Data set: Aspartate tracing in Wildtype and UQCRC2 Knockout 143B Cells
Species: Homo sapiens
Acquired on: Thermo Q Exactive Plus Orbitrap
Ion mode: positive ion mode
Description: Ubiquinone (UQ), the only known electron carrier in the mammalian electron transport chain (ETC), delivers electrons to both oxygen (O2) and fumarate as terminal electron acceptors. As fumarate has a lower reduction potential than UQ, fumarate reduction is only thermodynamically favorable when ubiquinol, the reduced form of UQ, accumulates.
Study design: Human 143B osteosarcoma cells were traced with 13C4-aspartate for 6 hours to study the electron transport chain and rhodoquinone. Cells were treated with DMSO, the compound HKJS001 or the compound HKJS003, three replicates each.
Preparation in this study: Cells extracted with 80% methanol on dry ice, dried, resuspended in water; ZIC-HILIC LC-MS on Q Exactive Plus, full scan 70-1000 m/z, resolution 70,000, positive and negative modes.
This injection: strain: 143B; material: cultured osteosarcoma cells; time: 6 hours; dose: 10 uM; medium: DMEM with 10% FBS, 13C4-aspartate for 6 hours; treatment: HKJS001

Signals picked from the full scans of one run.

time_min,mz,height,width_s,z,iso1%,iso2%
12.37,184.133,5.2e4,89,-,-,-
12.37,101.071,4.3e4,34,-,-,-
12.39,165.102,2.7e4,9,-,-,-
12.42,133.097,2.9e4,12,-,-,-
12.42,364.226,2.9e4,7,-,-,-
12.42,206.190,2.6e4,31,-,-,-
12.44,122.081,4.2e4,125,-,-,-
12.44,169.122,3.9e4,15,-,-,-
12.44,325.143,3.6e4,36,-,-,-
12.44,221.117,3.2e4,10,-,-,-
12.44,125.060,3.0e4,7,-,-,-
12.47,216.632,5.7e4,23,-,-,-
12.47,157.097,3.8e4,13,-,-,-
12.47,140.070,3.7e4,34,-,-,-
12.47,197.117,3.7e4,25,-,-,-
12.47,179.106,3.6e4,29,-,-,-
12.47,158.165,3.6e4,19,-,-,-
12.49,121.028,4.4e4,131,-,-,-
12.49,164.115,3.3e4,17,-,-,-
12.49,270.148,3.1e4,17,-,-,-
12.49,294.206,2.5e4,9,-,-,-
12.51,210.108,1.4e5,22,-,-,-
12.51,235.080,4.5e4,17,-,-,-
12.51,117.070,3.0e4,23,-,-,-
12.51,183.138,3.0e4,19,-,-,-
12.54,191.077,7.1e4,22,-,-,-
12.54,289.041,4.4e4,15,-,-,-
12.54,185.082,3.7e4,16,-,-,-
12.56,218.186,1.0e5,23,-,-,-
12.56,88.073,9.1e4,49,-,-,-
12.56,209.074,7.4e4,20,-,-,-
12.56,134.060,4.6e4,83,-,-,-
12.56,82.066,4.3e4,33,-,-,-
12.56,355.154,4.0e4,17,-,-,-
12.56,176.093,3.8e4,45,-,-,-
12.56,88.080,3.7e4,9,-,-,-
12.59,358.200,2.1e5,17,1,17,-
12.59,169.094,1.3e5,22,-,-,-
12.59,267.059,1.0e5,20,-,-,-
12.61,191.102,1.4e5,20,-,-,-
12.61,171.101,5.1e4,54,-,-,-
12.61,685.201,4.0e4,47,-,-,-
12.61,281.247,3.3e4,10,-,-,-
12.61,241.216,3.2e4,9,-,-,-
12.61,103.087,3.1e4,12,-,-,-
12.61,96.064,2.4e4,16,-,-,-
12.64,271.143,2.4e5,26,-,-,-
12.64,250.051,1.6e5,38,-,-,-
12.64,212.105,1.2e5,143,-,-,-
12.64,212.081,4.5e4,7,-,-,-
12.64,141.102,4.0e4,73,-,-,-
12.64,173.074,3.5e4,15,-,-,-
12.64,162.091,3.2e4,16,-,-,-
12.64,251.185,2.6e4,17,-,-,-
12.66,111.081,3.7e4,15,-,-,-
12.68,124.041,1.1e5,10,-,-,-
12.68,199.170,4.5e4,198,-,-,-
12.68,760.218,3.9e4,17,-,-,-
12.68,90.018,3.6e4,83,-,-,-
12.68,235.117,3.5e4,10,-,-,-
12.68,133.097,3.4e4,12,-,-,-
12.71,171.143,5.5e4,60,-,-,-
12.71,274.216,3.7e4,55,-,-,-
12.71,97.040,3.4e4,35,-,-,-
12.71,206.139,3.1e4,50,-,-,-
12.73,366.040,7.8e4,15,-,-,-
12.73,228.196,5.5e4,150,-,-,-
12.73,200.143,3.8e4,28,-,-,-
12.73,175.112,3.7e4,22,-,-,-
12.73,90.080,3.4e4,38,-,-,-
12.73,137.025,3.2e4,13,-,-,-
12.73,240.050,3.1e4,9,-,-,-
12.76,194.045,1.1e5,15,-,-,-
12.76,286.055,9.0e4,19,-,-,-
12.76,555.146,6.0e4,12,-,-,-
12.78,360.032,2.2e5,12,-,-,-
12.78,326.090,8.2e4,15,-,-,-
12.78,137.060,5.3e4,35,-,-,-
12.78,204.138,4.6e4,217,-,-,-
12.78,214.180,4.5e4,42,-,-,-
12.78,283.263,4.0e4,17,-,-,-
12.78,155.118,3.0e4,12,-,-,-
12.81,276.071,1.2e5,16,-,-,-
12.81,258.060,9.1e4,15,-,-,-
12.81,212.055,7.9e4,15,-,-,-
12.81,212.081,4.2e4,13,-,-,-
12.81,325.086,3.7e4,9,-,-,-
12.83,385.072,8.6e4,12,-,-,-
12.83,442.022,6.5e4,10,-,-,-
12.83,200.128,4.9e4,48,-,-,-
12.83,124.052,4.5e4,231,-,-,-
12.83,194.154,4.5e4,172,-,-,-
12.83,165.102,3.5e4,28,-,-,-
12.85,135.117,3.9e4,23,-,-,-
12.85,177.091,3.7e4,90,-,-,-
12.88,99.092,3.4e4,22,-,-,-
12.88,281.247,3.2e4,19,-,-,-
12.90,173.165,3.8e4,10,-,-,-
12.90,173.074,3.8e4,61,-,-,-
12.90,176.093,3.5e4,17,-,-,-
12.90,202.122,3.0e4,20,-,-,-
12.90,198.112,2.8e4,13,-,-,-
12.93,137.075,1.3e5,10,-,-,-
12.93,158.165,4.0e4,16,-,-,-
12.93,115.131,3.7e4,39,-,-,-
12.93,214.159,3.0e4,12,-,-,-
12.95,134.060,4.1e4,29,-,-,-
12.95,141.102,4.0e4,17,-,-,-
12.95,280.263,3.3e4,12,-,-,-
12.95,206.190,3.1e4,12,-,-,-
12.98,145.985,5.4e4,39,-,-,-
12.98,325.143,4.7e4,17,-,-,-
12.98,143.081,3.9e4,13,-,-,-
12.98,282.279,3.5e4,16,-,-,-
12.98,212.109,3.4e4,13,-,-,-
13.00,181.059,5.2e4,38,-,-,-
13.00,221.117,3.3e4,22,-,-,-
13.02,186.149,5.2e4,182,-,-,-
13.02,157.086,4.6e4,28,-,-,-
13.02,178.086,4.3e4,16,-,-,-
13.02,97.040,3.8e4,19,-,-,-
13.02,139.086,3.4e4,52,-,-,-
13.02,99.056,3.3e4,16,-,-,-
13.02,126.128,3.0e4,10,-,-,-
13.05,177.123,5.5e4,28,-,-,-
13.05,207.138,4.3e4,38,-,-,-
13.05,295.226,3.9e4,54,-,-,-
13.05,184.133,3.7e4,19,-,-,-
13.05,166.097,2.7e4,13,-,-,-
13.05,196.133,2.6e4,9,-,-,-
13.07,137.054,6.2e4,28,-,-,-
13.07,137.085,5.5e4,12,-,-,-
13.07,163.123,4.7e4,159,-,-,-
13.07,165.091,4.4e4,134,-,-,-
13.07,162.091,3.5e4,20,-,-,-
13.12,137.062,9.8e4,25,-,-,-
13.12,137.056,7.8e4,22,-,-,-
13.12,88.079,7.5e4,22,-,-,-
13.12,137.123,5.1e4,36,-,-,-
13.12,252.144,4.2e4,14,-,-,-
13.12,138.128,4.1e4,10,-,-,-
13.12,101.071,3.7e4,13,-,-,-
13.12,157.108,3.6e4,17,-,-,-
13.12,263.081,3.5e4,7,-,-,-
13.14,219.108,1.2e5,19,-,-,-
13.14,137.088,8.2e4,22,-,-,-
13.14,223.169,4.6e4,54,-,-,-
13.14,172.156,3.2e4,17,-,-,-
13.17,238.114,8.9e4,19,-,-,-
13.17,204.123,4.6e4,86,-,-,-
13.17,127.112,4.4e4,152,-,-,-
13.17,160.116,3.8e4,36,-,-,-
13.17,219.083,3.7e4,12,-,-,-
13.17,685.202,3.6e4,6,-,-,-
13.17,171.109,3.0e4,10,-,-,-
13.17,760.219,2.9e4,10,-,-,-
13.17,216.123,2.8e4,16,-,-,-
13.19,176.116,2.0e5,25,-,-,-
13.19,386.206,1.1e5,17,-,-,-
13.19,135.117,4.3e4,121,-,-,-
13.19,93.057,4.2e4,20,-,-,-
13.22,130.097,1.6e5,26,-,-,-
13.22,197.101,1.4e5,20,-,-,-
13.22,204.007,4.7e4,9,-,-,-
13.22,220.925,3.9e4,23,-,-,-
13.22,225.185,3.7e4,54,-,-,-
13.22,227.200,3.6e4,103,-,-,-
13.22,82.066,3.1e4,28,-,-,-
13.24,158.092,2.3e5,23,-,-,-
13.24,418.379,4.1e4,32,-,-,-
13.24,335.279,3.9e4,26,-,-,-
13.24,185.128,3.7e4,23,-,-,-
13.24,169.122,3.3e4,12,-,-,-
13.24,206.117,3.2e4,70,-,-,-
13.27,137.075,2.6e5,20,-,-,-
13.27,124.041,1.5e5,35,-,-,-
13.27,137.078,1.4e5,33,-,-,-
13.27,252.664,6.6e4,23,-,-,-
13.27,141.983,4.4e4,195,-,-,-
13.27,125.060,3.5e4,13,-,-,-
13.27,420.331,2.8e4,12,-,-,-
13.29,188.107,4.8e4,144,-,-,-
13.29,352.305,4.0e4,14,-,-,-
13.31,198.128,4.3e4,82,-,-,-
13.31,181.086,3.9e4,7,-,-,-
13.31,164.930,3.4e4,28,-,-,-
13.31,98.060,2.9e4,9,-,-,-
13.34,158.165,3.8e4,13,-,-,-
13.34,212.081,3.7e4,36,-,-,-
13.36,252.163,2.2e5,22,-,-,-
13.36,101.108,4.6e4,60,-,-,-
13.36,123.117,4.4e4,100,-,-,-
13.36,241.216,3.8e4,42,-,-,-
13.36,91.095,3.6e4,12,-,-,-
13.36,211.096,3.1e4,10,-,-,-
13.39,145.097,4.4e4,12,-,-,-
13.39,280.096,3.5e4,22,-,-,-
13.39,185.082,3.4e4,20,-,-,-
13.39,173.165,2.7e4,7,-,-,-
13.41,115.131,4.4e4,57,-,-,-
